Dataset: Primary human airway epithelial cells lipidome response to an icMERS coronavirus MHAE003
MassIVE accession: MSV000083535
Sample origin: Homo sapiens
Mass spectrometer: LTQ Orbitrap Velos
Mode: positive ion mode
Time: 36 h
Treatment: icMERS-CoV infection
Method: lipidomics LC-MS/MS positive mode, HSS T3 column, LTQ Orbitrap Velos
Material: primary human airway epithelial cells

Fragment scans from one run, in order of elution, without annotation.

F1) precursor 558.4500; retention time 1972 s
384.7649 8
407.4769 6
423.6727 9
424.4619 6
438.3286 8
439.3836 8
457.2234 11
470.5082 7
473.5060 19
474.3593 7
495.5889 29
496.7558 7
498.4544 13
499.5392 8
500.4436 21
501.3294 15
502.4041 10
512.7521 10
515.4665 17
516.5023 7
522.4998 24
523.5779 22
526.6658 14
528.2371 6
539.9011 20
540.6682 96
541.6055 100
549.7933 12

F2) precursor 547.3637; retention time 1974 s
95.9246 28
97.1007 38
106.9860 29
111.1163 35
123.1169 56
140.1430 67
164.9198 53
172.8705 32
221.1496 75
233.1503 100
234.1511 39
295.9842 28
296.7017 29
315.7708 32
326.4068 30
385.1764 45
486.6650 37
528.4761 33

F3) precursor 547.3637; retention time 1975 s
151.1622 3
221.2681 3
262.0248 3
263.0979 3
321.3334 3
363.8714 3
404.7410 5
445.6655 5
459.5013 6
462.5367 5
471.5693 4
485.5634 4
487.4303 27
489.3945 30
490.4633 13
491.4765 6
501.7112 5
502.5667 6
503.5034 5
504.8204 4
511.5681 7
514.6060 19
515.5814 40
516.5243 3
528.6135 22
529.6039 100
530.5617 36
531.4418 3

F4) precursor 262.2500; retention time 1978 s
105.9905 42
106.9560 52
109.9846 54
139.1287 97
150.9175 90
185.2054 53
228.0164 70
246.0430 100

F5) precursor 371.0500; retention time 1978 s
116.9677 13
118.9833 2
159.0145 3
192.8970 2
195.0356 100
268.9492 7
310.9963 9
329.0067 10
340.3568 12
341.3602 2
353.0429 4
371.0536 7

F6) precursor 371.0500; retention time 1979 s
121.0521 2
133.1633 5
161.2006 2
177.2048 3
195.1730 34
203.2407 8
223.2474 3
239.1024 2
241.0477 3
269.1463 4
272.7326 3
282.8176 4
287.2337 5
295.1632 17
295.9240 2
311.1258 22
312.1082 2
313.2336 12
315.3624 10
329.2292 100
330.0166 10
335.7643 3
338.6520 2
343.3807 3
353.4057 82
354.4052 8
355.2112 11
356.0079 2

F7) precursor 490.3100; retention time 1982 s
234.1557 3
252.1665 4
321.1247 6
322.1269 8
377.1864 39
378.1895 100
433.2480 11
434.2523 59
490.3145 16

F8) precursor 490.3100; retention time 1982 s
377.3690 3
378.3150 7
433.3985 21
434.4084 100
435.3483 3
473.4890 27

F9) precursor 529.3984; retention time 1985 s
251.8384 6
281.2778 4
287.0758 3
325.3630 5
330.3161 3
412.7502 5
428.0558 6
440.1859 4
441.4882 3
443.5119 7
444.3638 11
453.3770 5
459.5018 5
464.5569 3
465.4395 3
467.4842 6
469.4074 13
471.1547 3
471.7648 14
473.4791 100
474.3243 4
488.0917 3
492.6748 4
493.8458 7
510.8171 21
511.7451 70
512.5732 25
520.5939 14

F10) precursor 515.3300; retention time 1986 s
227.1998 15
347.1395 10
403.2022 100
459.2642 76
515.3264 17

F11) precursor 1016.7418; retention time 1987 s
228.1193 53
229.2036 6
271.3054 48
271.9085 3
315.3600 18
358.0407 5
359.4104 62
360.4078 4
403.4713 10
447.4770 9
535.6533 3
579.6304 5
732.6779 3
773.7996 13
817.8615 7
876.8054 2
929.5787 3
931.8474 4
932.4497 2
936.1484 3
957.1599 3
958.9196 3
968.0786 2
980.9429 3
997.9316 5
998.8890 15
1000.0022 100
1000.9955 4

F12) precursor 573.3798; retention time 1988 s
453.7097 5
456.7488 6
460.7223 7
461.5557 11
469.7073 6
475.5351 5
485.7189 6
488.5082 10
489.4176 6
492.5566 9
497.6613 6
499.4715 11
508.3320 6
510.2036 10
513.5844 8
514.7890 10
515.5695 31
516.5139 10
517.6072 14
528.6055 14
530.6761 6
537.7094 17
538.5055 9
541.0652 7
554.6571 46
555.8030 100
556.7523 17
564.3530 5

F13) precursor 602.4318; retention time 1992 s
351.3671 2
415.4145 2
458.4763 2
490.4665 3
504.5053 3
515.4752 100
516.6613 5
517.3102 5
528.5057 3
539.4206 4
540.6918 4
542.5342 4
543.4725 2
544.6579 7
545.5553 3
546.5184 6
556.8613 3
557.5985 4
559.5166 2
566.6682 3
567.5915 4
581.0269 3
583.6394 5
584.6785 30
585.6382 29
594.6170 3

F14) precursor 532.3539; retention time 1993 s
199.1753 6
223.0341 8
235.2902 8
311.7336 7
378.7149 7
406.4713 21
410.7068 8
420.4901 16
433.4720 6
441.4522 7
443.4546 10
447.3721 33
448.3419 8
462.4685 6
468.7627 7
471.6938 12
473.4974 16
475.5529 22
476.4587 76
487.5067 13
489.5381 22
490.6001 8
496.6551 15
497.5858 13
500.6026 10
513.9301 19
514.6180 100
515.5508 65

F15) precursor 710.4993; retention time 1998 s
195.1513 14
196.2334 100
197.0616 4
569.6200 3
612.9114 2
625.5074 2
665.7465 3
674.7963 4
692.7136 4
693.7264 3

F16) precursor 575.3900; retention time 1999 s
389.4782 4
391.4677 5
423.9969 4
445.4974 9
463.5557 42
486.6932 4
487.7009 20
490.3069 18
491.2521 7
493.5302 14
501.5945 13
512.7922 6
514.8947 8
515.5610 83
516.5729 100
517.6968 63
519.0258 26
519.7577 13
529.6900 23
530.6369 85
531.6788 8
539.6959 11
540.5375 6
543.6600 4
556.7289 34
557.6862 96
558.6510 10
567.4003 4

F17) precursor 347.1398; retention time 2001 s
197.0356 17
215.0461 4
291.0772 100
347.1398 55

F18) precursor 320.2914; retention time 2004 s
95.0632 67
164.2097 17
180.1136 19
197.2245 24
220.1358 36
221.0990 52
222.0385 16
260.2295 23
262.3304 36
264.3210 53
265.1689 16
303.3334 100

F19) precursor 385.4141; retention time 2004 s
95.0856 2
103.0750 4
109.1009 2
149.0596 2
188.0824 6
189.0905 23
217.1216 100
270.3146 3
323.3313 3
324.3272 5
329.1286 5
367.3357 6

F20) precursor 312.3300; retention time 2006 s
129.1244 2
156.0457 3
166.1366 2
168.0591 2
171.0428 2
213.2736 3
226.2498 3
227.1916 6
242.2920 6
242.9181 3
256.3086 100
256.9855 10
266.3088 5
268.3011 4
269.2210 2
276.3225 20
294.3626 83

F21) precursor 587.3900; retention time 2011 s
317.3665 13
385.4318 11
454.5299 10
467.5369 9
471.4296 12
477.6696 8
481.4114 7
489.4427 17
493.0072 9
497.5489 8
499.6546 11
502.0748 12
511.6243 12
513.5589 17
514.5037 7
516.6119 7
527.4513 34
528.6112 10
529.6130 46
531.5217 21
542.6188 8
551.5975 23
552.5991 21
555.7207 18
556.5109 10
568.7665 23
569.6205 100
570.4493 30

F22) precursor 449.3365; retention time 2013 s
123.0807 26
181.1233 12
193.2258 12
265.3111 9
323.3623 17
331.1962 10
337.4201 17
347.4171 29
361.6734 17
364.3167 24
365.3515 17
385.9000 8
389.3870 100
390.2916 17
391.4369 84
393.4405 52
399.1234 8
407.4720 28
417.4668 12
430.6569 31
432.3503 38
432.9649 46

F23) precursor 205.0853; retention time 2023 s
118.0878 6
121.1533 12
135.1792 60
137.1708 6
141.1553 4
142.8599 2
144.1569 6
149.1687 93
149.8826 5
158.1657 19
161.9137 27
163.1229 100
164.0966 4
178.8806 5
185.0280 5
189.0171 9

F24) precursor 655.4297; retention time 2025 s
311.2600 10
327.3260 10
373.3754 8
427.4590 14
515.3856 8
523.6517 8
524.7367 11
553.6259 12
555.2820 10
567.3510 17
570.3623 20
571.3939 8
581.5243 12
583.6498 8
587.5063 10
591.8138 8
592.6480 8
595.4804 27
597.5291 31
599.5606 15
608.7516 8
611.7027 16
619.3835 16
620.5640 8
636.7844 12
637.6979 100
638.7119 81
649.6387 9

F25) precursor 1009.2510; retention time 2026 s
154.1709 7
165.0666 6
179.1794 6
192.9874 7
296.9639 6
342.8488 6
366.0240 6
374.6558 6
386.1814 5
391.1382 6
422.6627 7
433.7558 7
441.8572 5
464.3239 6
464.3875 6
490.3254 6
632.6099 6
846.5521 100
847.5497 43
864.6399 6
927.7072 6
933.7113 10
946.6757 7

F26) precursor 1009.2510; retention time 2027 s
597.1996 4
683.6918 3
685.6251 5
699.4896 3
743.9376 3
804.4409 3
846.8771 100
847.9055 42
848.8275 6
889.1411 7
890.8286 5
921.7740 4
922.7371 3
924.6445 8
927.9236 3
973.8495 5
991.2509 18
992.0126 20

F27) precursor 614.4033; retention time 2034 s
100.1117 5
133.0854 7
140.1065 21
140.1424 4
209.1497 2
227.1993 7
286.3098 4
287.0050 3
301.0585 2
321.2760 3
348.2489 4
357.0674 8
358.0671 4
359.0640 5
363.2731 19
431.2989 14
460.3738 5
475.3973 100
501.4150 6
502.3703 28
543.4233 45
555.3404 2

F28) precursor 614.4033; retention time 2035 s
286.3432 4
356.3479 3
357.2604 17
358.2724 7
359.1722 11
363.6514 12
385.4565 10
473.5573 23
474.8199 6
476.3798 6
491.4672 100
493.3618 3
494.6769 4
501.7591 3
502.5767 75
515.5552 7
528.5573 3
529.5295 6
543.6221 64
551.7348 5
555.4998 6
556.5576 6
558.6592 5
579.6855 7
582.7870 3
596.1148 8
596.9092 23
597.6300 71

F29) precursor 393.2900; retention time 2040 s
71.0600 16
97.0905 5
113.1260 31
123.0698 11
125.1527 5
136.1642 6
137.1084 6
149.0816 69
150.0774 49
151.0659 46
165.1507 5
167.1866 13
168.1119 13
169.1096 11
253.2976 4
263.2446 23
265.3141 5
279.2500 20
280.2511 66
281.2309 100
281.8763 6
291.3083 3
295.3649 4
335.4134 87
337.3242 4
347.4147 5
374.4250 12
376.4108 30

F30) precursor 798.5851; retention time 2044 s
91.0363 6
100.8806 5
100.8860 5
103.9151 5
142.1428 5
166.1049 5
184.0726 100
207.9962 13
430.7485 6
584.4630 6
613.4745 8
615.4905 11
654.4440 6
657.5035 15
688.8242 6
704.9274 6
769.0740 7

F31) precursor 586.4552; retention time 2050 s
216.1514 6
379.8668 5
382.9454 9
385.3607 6
440.3871 12
445.2274 7
463.4936 5
468.6507 5
474.4524 8
495.5548 6
498.4232 5
499.5652 7
501.2916 22
502.2624 8
505.7135 5
510.6168 5
523.8102 17
526.2982 21
527.4632 19
528.5945 13
530.5661 34
541.8995 17
543.7195 6
544.9429 7
551.6284 6
552.6898 5
568.5844 100
569.6407 54

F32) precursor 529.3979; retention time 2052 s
292.3377 3
354.4319 4
357.3575 5
399.3822 7
403.4065 7
408.2805 3
417.3573 4
431.7508 4
441.4490 4
443.8353 11
444.5417 9
445.3394 4
447.4510 6
453.2729 4
454.6507 6
455.4955 13
466.3045 5
468.6857 4
473.4098 87
482.9979 4
484.5461 4
493.2411 3
493.8962 5
499.8469 4
511.4958 100
512.5514 50
520.6048 8
521.3926 7

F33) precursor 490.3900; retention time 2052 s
151.1351 4
273.2302 35
305.3422 2
329.2774 9
391.4606 13
405.3725 2
434.4518 3
455.4614 14
471.7721 4
472.7098 25
473.5361 100

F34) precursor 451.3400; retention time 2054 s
123.1602 44
151.1341 53
179.1642 45
193.1930 70
197.2007 31
261.3193 26
283.3529 28
319.7424 29
325.3370 32
329.3824 100
366.3193 26
367.3242 32
378.4108 44
420.3181 51
432.6813 89

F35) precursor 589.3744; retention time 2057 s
293.3427 5
341.4146 6
373.4219 9
399.4549 12
435.4949 7
472.5398 5
477.6575 5
489.7347 9
501.5974 10
503.9536 10
504.5895 9
515.6524 11
517.5075 6
526.5837 32
529.6403 51
530.6584 63
531.7173 34
533.6011 9
543.6534 8
544.6558 21
545.6697 7
553.6521 6
554.4759 5
557.6465 6
570.8463 18
571.7050 100
572.8145 8
581.1723 10

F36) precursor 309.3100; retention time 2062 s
109.8754 7
123.1653 100
137.1549 66
179.0462 9
223.2837 8
225.1625 23
237.2349 31
246.9814 11
253.2767 42
267.3317 19
292.3264 47
302.3348 8

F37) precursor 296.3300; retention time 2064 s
111.1451 10
142.0868 14
173.1328 6
181.2128 13
206.1513 11
207.9337 14
211.2287 14
213.1927 100
216.2560 7
238.2440 40
240.0787 6
243.2549 7
250.2996 10
254.2655 13
260.2845 9
279.3466 82

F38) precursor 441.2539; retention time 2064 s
207.1368 1
233.1531 5
273.1117 1
283.1682 1
299.1635 2
311.1627 1
315.1952 1
329.1738 4
339.2310 2
355.2255 1
357.2409 1
367.2280 1
385.2360 14
395.2938 5
413.3045 1
441.2550 100

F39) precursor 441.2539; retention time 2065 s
299.2145 4
311.3507 3
315.3617 6
329.2995 6
339.3947 8
355.3683 4
357.4054 2
367.3910 4
383.3647 2
385.4019 100
386.0251 7
413.4619 4
423.5061 14

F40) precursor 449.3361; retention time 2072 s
109.1184 3
123.1486 10
167.2151 3
177.0323 2
253.2823 2
313.7669 2
323.3819 3
329.3846 3
335.3803 2
349.7617 3
375.3764 10
376.4151 7
381.2083 2
387.2666 2
393.1180 12
431.5286 100

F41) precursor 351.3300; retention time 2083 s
81.1068 16
125.0884 28
151.1816 69
155.2025 25
165.2064 78
169.2036 31
197.2295 64
205.2491 15
211.2665 65
225.2784 100
239.2644 80

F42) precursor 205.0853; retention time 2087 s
52.0467 6
97.0771 6
121.1487 12
130.1474 3
132.1371 3
135.1739 27
145.1556 17
161.1897 19
163.2007 100
177.1704 13

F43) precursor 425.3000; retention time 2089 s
123.1669 3
140.1152 12
141.0749 7
149.1752 2
155.1954 6
267.2919 3
313.3509 8
369.4072 100
370.1645 6

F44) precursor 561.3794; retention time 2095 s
435.5320 4
441.4182 10
447.4568 4
448.4938 8
449.6590 5
461.4373 5
475.9493 5
477.3260 7
487.5495 6
499.5984 6
501.6033 18
502.5104 7
503.5055 29
504.5492 7
505.5533 14
514.6993 4
515.5995 11
516.5774 29
517.6655 7
518.6620 5
524.7797 4
525.6725 14
526.6451 9
529.7480 4
542.6029 23
543.6191 100
544.5418 17
552.6840 6

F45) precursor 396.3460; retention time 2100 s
114.1461 10
142.1312 100
336.3862 2
379.3781 4

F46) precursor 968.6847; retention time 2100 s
111.0439 2
171.1376 15
227.2001 100
283.2627 16

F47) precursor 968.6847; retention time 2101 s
227.2271 100
283.3185 30
359.3505 3
883.7941 3
884.7673 2
951.1163 4
951.9883 15

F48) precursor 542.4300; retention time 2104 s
123.1166 40
124.1199 19
125.1230 2
241.1436 2
283.2630 4
284.2661 7
285.2690 3
300.2894 4
301.2926 7
302.2951 2
340.3204 42
341.3235 89
342.3265 55
366.3370 2
367.3383 4
368.3424 3
542.4306 100

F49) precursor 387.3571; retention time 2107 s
139.1690 5
141.1615 5
165.1779 10
255.3045 9
275.2963 19
299.1677 8
301.2996 6
302.2524 4
311.2975 9
312.7739 6
323.8539 12
328.2305 7
330.3928 12
331.2897 100
332.2857 5
341.1435 18
352.4323 7
355.4403 11
358.9265 5
368.6520 32
371.2590 5
378.9178 4

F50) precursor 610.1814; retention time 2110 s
149.0446 17
167.0551 6
221.0837 25
225.0424 3
239.0943 16
281.0505 12
285.0090 30
299.0610 24
344.9757 5
355.0691 100
373.0815 2
400.9839 10
415.0354 10
418.9943 9
489.0560 2

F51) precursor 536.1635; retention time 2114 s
109.1010 3
123.1165 3
140.1432 4
149.0446 57
167.0551 21
221.0837 10
223.0630 8
225.0422 8
239.0944 7
281.0505 54
283.0291 2
299.0611 100
326.9658 4
341.0167 7
344.9756 33
355.0688 3
359.0273 14
415.0355 19
